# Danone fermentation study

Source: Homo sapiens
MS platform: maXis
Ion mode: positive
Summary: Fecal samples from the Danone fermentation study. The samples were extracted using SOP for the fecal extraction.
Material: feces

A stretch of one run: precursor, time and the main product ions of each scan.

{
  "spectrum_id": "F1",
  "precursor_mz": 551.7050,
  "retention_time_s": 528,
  "mz": [81.0310,87.0423,89.0609,125.0960,133.1122,137.0569,175.1305,177.1383,186.1282,192.1146,193.1173,194.1051,211.1319,240.0196,263.1230,269.8712,282.2802,295.2328,371.2465,465.2931,519.1628,528.9796,537.0059,538.0115,549.4077,551.7048],
  "I": [6,12,10,6,10,6,9,6,9,6,12,7,7,7,6,7,21,7,6,6,7,6,11,7,14,100]
}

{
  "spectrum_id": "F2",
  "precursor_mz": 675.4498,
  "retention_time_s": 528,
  "mz": [99.0795,101.0927,117.0940,157.1237,177.1170,206.1336,215.1474,233.1728,235.1580,264.1797,265.2494,279.2367,284.2628,293.2164,299.2556,322.2288,337.1048,338.1079,357.2776,358.2771,365.1356,366.1400,527.2484,611.4772,672.4586,672.9707,673.4714,675.4507],
  "I": [7,3,5,11,4,6,3,5,3,6,3,3,3,3,3,3,40,3,18,6,74,11,3,3,9,26,37,100]
}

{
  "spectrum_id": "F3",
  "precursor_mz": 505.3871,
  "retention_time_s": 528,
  "mz": [97.0690,97.1023,121.0282,162.9853,184.0602,215.1459,227.0804,233.1142,254.2446,255.1119,274.1166,275.0345,334.3039,337.1071,343.1419,399.2273,424.3493,442.3097,451.3473,457.2747,458.2900,502.1265,502.2054,503.1372,503.2811,503.3360,503.3670,505.3852],
  "I": [4,3,3,3,3,4,2,2,4,2,3,3,4,3,2,2,4,2,3,3,2,3,3,3,19,9,6,100]
}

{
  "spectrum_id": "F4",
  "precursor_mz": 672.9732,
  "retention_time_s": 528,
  "mz": [157.1233,206.1410,211.1022,215.1608,233.1756,235.1590,293.1817,322.2205,337.1040,357.2780,358.2488,393.8093,417.2208,469.3197,496.8327,602.4161,617.3417,623.9256,647.0226,652.4374,669.4282,669.4818,669.9345,670.4299,670.9425,670.9880,671.4697,672.9743],
  "I": [45,16,23,28,15,23,16,24,18,53,18,17,19,16,16,17,22,17,24,20,68,33,82,100,24,31,65,82]
}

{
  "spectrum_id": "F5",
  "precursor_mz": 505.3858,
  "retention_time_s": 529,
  "mz": [81.0315,89.0599,121.0292,127.0738,132.9830,163.9901,165.9337,172.0975,180.0828,187.1415,201.1335,216.1785,221.1167,225.1463,256.2636,282.2860,307.2678,411.2721,412.2710,420.2505,435.8756,457.2718,457.3121,485.3042,503.2779,503.3641,503.3987,505.3884],
  "I": [2,3,2,2,3,3,4,2,3,2,3,2,3,3,2,2,2,2,2,2,2,4,3,3,29,3,4,100]
}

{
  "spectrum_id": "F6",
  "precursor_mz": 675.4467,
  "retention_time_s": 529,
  "mz": [81.0325,87.0425,101.1007,115.0757,153.0568,157.1224,175.1319,176.1369,189.1568,206.1384,215.1582,234.1844,235.1624,337.1040,338.1044,357.2829,361.0265,365.1349,366.1406,393.2004,412.3773,630.4955,631.3931,652.9471,672.4519,672.9774,673.4645,675.4501],
  "I": [5,6,4,4,4,10,4,4,4,7,5,5,5,44,12,7,5,100,12,4,5,4,4,5,4,26,26,83]
}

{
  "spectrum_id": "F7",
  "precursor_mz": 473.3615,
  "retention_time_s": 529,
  "mz": [111.1160,112.0850,123.0585,159.1107,172.9913,175.1145,191.1059,198.1041,217.1646,219.1952,219.8955,235.2370,239.1090,253.0511,271.0867,273.0640,353.7531,359.1516,362.7889,411.3590,426.7339,429.3734,430.3702,431.3754,454.4219,471.2776,471.3267,473.3562],
  "I": [4,5,5,5,4,6,22,4,7,5,5,5,6,6,5,5,5,8,6,9,5,23,24,5,4,4,65,100]
}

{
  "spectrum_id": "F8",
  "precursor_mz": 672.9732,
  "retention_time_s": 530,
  "mz": [87.0426,99.0804,105.0685,157.1248,177.1200,199.1385,227.1254,231.0366,233.1781,263.2557,337.0996,363.3195,411.3604,412.3689,415.9362,491.3735,612.4217,631.4109,633.4465,651.3618,665.6495,669.4316,669.5210,669.9279,670.4435,670.9576,671.4470,672.9659],
  "I": [53,22,15,24,30,15,16,17,26,18,15,17,33,25,17,17,14,17,20,16,20,100,20,59,70,49,78,69]
}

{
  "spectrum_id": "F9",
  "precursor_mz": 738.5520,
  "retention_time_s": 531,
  "mz": [85.1042,87.0430,99.0818,101.0689,108.0861,117.0918,125.0762,145.0885,206.1273,230.1474,305.8483,305.8787,337.1014,387.2467,399.3149,401.7634,411.3800,433.3250,457.3475,531.3041,545.5237,689.4594,734.9401,735.4504,735.5029,736.4716,736.5613,738.5492],
  "I": [16,20,8,16,8,29,7,8,7,8,11,8,14,8,9,9,10,9,7,8,8,9,8,39,33,44,11,100]
}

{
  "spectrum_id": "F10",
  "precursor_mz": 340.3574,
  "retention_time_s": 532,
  "mz": [88.0774,89.0796,105.0274,107.0835,109.0994,116.1091,125.0919,129.0372,135.0835,144.9840,158.1532,158.9981,163.0808,167.1482,182.1163,199.1847,206.1956,211.2227,294.2909,321.3188,334.3936,337.0181,337.3963,338.0548,338.1059,338.2988,338.3402,340.3572],
  "I": [1,1,1,1,1,1,1,1,1,1,1,1,5,1,1,1,1,1,1,2,1,1,1,1,26,1,6,100]
}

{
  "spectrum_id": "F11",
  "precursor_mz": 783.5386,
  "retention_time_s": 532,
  "mz": [81.0301,87.0431,117.0892,145.0867,200.1227,229.1482,258.1606,313.1989,319.2194,337.1107,365.1433,501.2934,515.3260,613.3297,733.4802,742.4877,762.5059,763.0195,763.4924,779.5513,780.0544,780.5114,780.5811,781.0693,781.2070,781.5016,781.5749,783.5402],
  "I": [7,94,8,8,14,9,12,7,9,11,8,7,7,8,13,10,25,28,8,12,11,22,31,8,9,9,9,100]
}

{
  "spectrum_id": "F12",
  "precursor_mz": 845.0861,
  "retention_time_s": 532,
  "mz": [99.0844,117.0917,157.1182,175.1340,215.1408,244.1678,253.8562,331.7400,337.1031,365.1359,389.2492,585.3481,675.9772,756.9965,808.0004,816.0606,816.6277,834.1077,840.9062,841.2310,841.5530,841.6920,842.1029,842.2705,842.6063,843.1124,843.5749,845.0833],
  "I": [3,9,5,7,4,3,3,4,5,8,4,2,2,3,9,4,2,3,3,3,3,3,30,3,10,10,15,100]
}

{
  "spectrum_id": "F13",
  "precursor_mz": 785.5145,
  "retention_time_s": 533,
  "mz": [87.0441,88.0473,101.0977,145.0827,175.1348,200.1225,203.1286,261.1636,287.1850,297.2067,337.1015,365.1394,417.2457,445.2364,733.4865,733.9844,762.5061,763.0089,763.5107,765.4937,781.8770,782.0540,782.5218,782.5832,783.0397,783.4598,783.5388,785.5151],
  "I": [12,2,2,2,2,4,3,2,2,2,2,2,2,2,2,4,4,5,4,3,2,2,2,2,20,2,32,100]
}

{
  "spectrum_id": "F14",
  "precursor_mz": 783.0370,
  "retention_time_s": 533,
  "mz": [81.0307,87.0430,117.0909,145.0824,151.1128,184.0757,200.1214,203.1262,229.1393,287.1861,365.1336,397.2794,475.2878,647.3245,740.0125,742.1655,762.5163,763.0156,763.5074,764.0296,768.5833,779.4706,779.5214,780.4611,780.5536,781.0576,781.4582,783.0386],
  "I": [7,69,23,9,7,7,15,22,10,11,13,9,12,7,7,8,27,39,19,8,7,12,21,11,30,16,9,100]
}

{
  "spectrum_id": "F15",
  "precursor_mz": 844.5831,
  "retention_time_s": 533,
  "mz": [81.0305,117.0901,118.0927,175.1311,233.1776,244.1586,273.1897,321.0331,337.1011,365.1331,389.2567,505.3631,563.3732,566.3917,603.4050,787.0557,807.9955,808.0606,837.2503,841.0829,841.2388,841.5649,841.8928,842.1075,842.2453,842.5203,842.6115,844.5786],
  "I": [3,5,2,2,3,2,3,2,3,5,2,5,3,1,2,2,3,2,2,2,2,3,4,14,4,2,18,100]
}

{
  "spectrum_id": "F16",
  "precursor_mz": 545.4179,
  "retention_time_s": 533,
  "mz": [105.0675,108.0829,133.9142,151.0749,163.0791,165.1251,203.1299,237.1358,242.1859,255.2753,258.1632,261.1458,262.1482,305.3207,337.1045,353.2437,370.7924,381.3215,389.2559,408.2719,409.1819,447.3053,477.3466,539.1670,543.3444,543.3998,543.4644,545.4196],
  "I": [2,2,2,2,2,2,2,2,3,2,2,57,11,2,5,2,2,2,2,3,2,2,2,2,5,3,4,100]
}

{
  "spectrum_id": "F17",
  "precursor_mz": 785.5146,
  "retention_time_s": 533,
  "mz": [87.0442,88.0452,99.0817,117.0918,175.1292,185.1165,200.1149,203.1278,255.1517,287.1921,316.2121,337.1062,365.1319,417.2418,475.2887,591.3645,649.4025,720.5159,762.5096,763.0097,763.5173,764.0136,781.5724,782.5546,782.9259,783.0347,783.5373,785.5148],
  "I": [17,2,1,3,2,1,2,4,1,2,2,2,1,1,1,1,1,1,6,6,3,1,2,1,1,30,33,100]
}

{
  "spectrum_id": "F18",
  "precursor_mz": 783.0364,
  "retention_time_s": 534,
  "mz": [87.0440,101.0951,117.0901,145.0881,203.1265,229.1467,233.1788,258.1657,321.2372,341.1922,342.7450,417.2446,457.2809,473.2710,705.3934,733.4863,734.0129,762.4521,762.5134,763.0135,763.5034,779.0106,779.4506,779.4912,779.5465,780.5582,781.0499,783.0420],
  "I": [63,6,7,5,14,7,8,6,9,5,6,6,6,6,7,7,7,6,22,17,6,8,9,10,13,15,14,100]
}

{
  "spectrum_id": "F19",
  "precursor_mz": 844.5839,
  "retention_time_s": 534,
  "mz": [81.0297,87.0410,117.0896,157.1196,175.1320,213.1056,215.1494,233.1728,244.1698,302.7063,337.1045,389.2491,447.2890,505.3394,531.3669,621.4163,677.4383,679.4695,795.5467,834.0895,840.6158,841.0970,841.2391,841.5959,841.9240,842.1047,842.6057,844.5817],
  "I": [1,1,6,1,1,1,1,2,3,2,1,2,2,2,2,2,1,2,1,2,2,3,2,3,1,13,21,100]
}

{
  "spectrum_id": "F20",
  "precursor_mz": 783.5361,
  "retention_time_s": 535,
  "mz": [87.0445,88.0485,99.0820,101.0696,139.0743,200.1200,203.1261,229.1413,256.1641,261.1565,319.2083,365.1344,399.2340,415.2260,591.3661,649.4112,739.5124,762.5180,763.0129,763.5103,764.5237,780.5395,781.0598,781.4495,781.5344,781.5698,783.5396],
  "I": [58,7,13,6,5,7,9,10,6,6,6,13,5,5,6,8,9,27,22,10,5,15,15,5,8,9,100]
}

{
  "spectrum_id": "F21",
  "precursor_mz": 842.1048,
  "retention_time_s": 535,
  "mz": [81.0321,87.0436,99.0775,117.0903,175.1312,233.1750,244.1681,270.7118,274.1897,302.2065,365.1341,371.2454,389.2490,429.2856,447.2949,563.3763,620.4311,621.4227,679.4672,680.4609,737.5175,795.5505,834.0983,839.5529,839.6296,840.1179,840.2494,842.1024],
  "I": [9,6,6,18,19,9,17,6,5,8,15,8,12,5,8,15,7,7,8,9,9,7,10,15,9,6,5,100]
}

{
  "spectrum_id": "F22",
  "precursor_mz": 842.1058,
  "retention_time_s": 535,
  "mz": [81.0318,99.0804,117.0916,175.1325,176.1390,186.1234,233.1766,244.1673,255.1561,273.1852,302.2046,313.2147,387.2387,389.2465,447.2944,448.3003,505.3407,563.3787,621.4069,679.4662,737.5078,795.5281,834.0933,838.5902,839.6158,840.1296,840.5934,842.1052],
  "I": [8,6,27,14,7,10,12,10,6,9,9,7,7,13,16,7,10,15,11,12,11,12,9,10,17,14,10,100]
}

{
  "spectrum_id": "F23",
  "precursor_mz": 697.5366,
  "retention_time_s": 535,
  "mz": [81.0726,101.0711,117.0855,151.1171,157.1238,175.1229,189.1623,211.1457,283.1156,313.1995,321.2570,323.2454,324.2562,338.1245,339.2638,340.2747,358.2886,365.1646,397.2783,414.3116,415.2068,415.3084,417.2241,434.3348,594.1136,673.4918,695.5298,697.5413],
  "I": [3,10,3,3,3,4,3,3,5,3,3,3,4,3,4,3,4,3,4,14,4,12,4,3,3,3,19,100]
}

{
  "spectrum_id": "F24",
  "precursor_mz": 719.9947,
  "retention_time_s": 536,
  "mz": [81.0311,87.0473,99.0832,117.0926,156.9379,157.1216,235.1636,253.1170,315.2592,331.1526,337.0803,351.2391,369.2226,433.2246,434.2131,506.4904,509.7349,563.3654,572.3886,599.3663,708.4995,716.5137,717.0218,717.5092,717.9953,718.0386,718.4783,719.9955],
  "I": [14,5,8,4,3,4,8,3,4,3,5,4,4,4,4,4,4,4,4,5,7,4,16,19,11,9,16,100]
}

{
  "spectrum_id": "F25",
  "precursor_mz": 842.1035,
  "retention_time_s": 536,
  "mz": [81.0309,115.0798,117.0902,145.0857,157.1230,175.1320,233.1737,244.1680,273.1873,389.2492,447.2941,505.3343,506.3357,561.3597,563.3804,564.3815,619.3988,621.4288,677.4519,679.4628,680.4625,737.5001,795.5327,833.5892,834.0888,839.6323,840.1158,842.1065],
  "I": [7,6,17,7,6,20,10,18,9,14,17,11,7,8,19,7,6,11,6,16,7,17,8,7,8,8,14,100]
}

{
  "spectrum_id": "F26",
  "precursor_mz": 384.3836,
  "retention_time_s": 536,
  "mz": [83.0885,95.0844,96.9212,97.1000,109.0994,111.1195,114.0935,123.0387,170.1511,173.1297,179.1043,186.2241,254.2481,263.2699,279.2707,283.3227,302.7930,308.8623,337.3098,338.3285,340.3390,341.1875,349.3497,366.3703,369.2172,382.4029,382.4431,384.3851],
  "I": [5,3,3,3,3,3,3,3,2,3,3,3,4,5,3,2,3,4,4,9,3,3,7,10,3,6,9,100]
}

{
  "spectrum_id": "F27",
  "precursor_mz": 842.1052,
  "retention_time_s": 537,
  "mz": [99.0800,117.0919,157.1222,175.1330,233.1754,244.1655,273.1889,291.2157,302.2078,331.2072,331.2304,337.1222,389.2526,447.2921,505.3384,563.3728,621.4163,679.4603,680.4625,737.5099,738.5104,795.5417,831.6164,833.5848,834.0943,834.5978,839.6274,842.1050],
  "I": [8,19,10,16,8,11,8,8,9,9,7,7,14,12,15,11,14,14,7,10,10,9,7,8,8,7,11,100]
}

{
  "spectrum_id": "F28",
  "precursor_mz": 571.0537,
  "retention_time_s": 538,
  "mz": [117.0917,186.1316,197.1141,215.1444,244.1640,247.1606,247.8264,261.1811,262.1469,267.1773,282.2738,284.2814,311.3110,312.3168,313.2128,317.1718,319.1852,328.3369,365.1328,380.2440,389.2493,505.3284,523.5608,563.3771,567.5701,568.2679,569.3746,571.0560],
  "I": [4,5,4,6,5,4,5,5,4,11,5,7,12,8,4,5,4,5,5,4,5,7,4,4,6,5,4,100]
}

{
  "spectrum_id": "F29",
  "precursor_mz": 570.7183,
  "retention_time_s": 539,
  "mz": [81.0301,99.0819,117.0929,157.1053,183.1803,186.1259,244.1879,244.2060,247.8280,273.1881,282.2820,283.2860,284.2895,305.8762,310.3199,311.3138,312.3171,327.3378,337.0993,389.2614,410.3529,437.2855,438.7751,563.3807,567.4121,567.5723,568.5610,570.7172],
  "I": [7,4,5,5,3,8,4,3,4,4,6,5,11,4,7,13,9,5,4,3,3,5,3,7,4,19,6,100]
}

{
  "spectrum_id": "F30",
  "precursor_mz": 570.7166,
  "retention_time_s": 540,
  "mz": [81.0345,87.0436,117.0933,157.1228,186.1215,214.1410,244.1647,248.1651,274.1968,282.2789,283.2849,284.2598,284.2903,305.8976,310.3095,311.3174,312.3188,313.3245,329.1928,329.3377,409.2594,409.7840,527.3645,567.3634,567.5778,568.5762,570.7195],
  "I": [3,6,4,4,4,3,5,4,3,11,15,3,6,3,9,19,10,5,3,3,3,3,2,4,23,7,100]
}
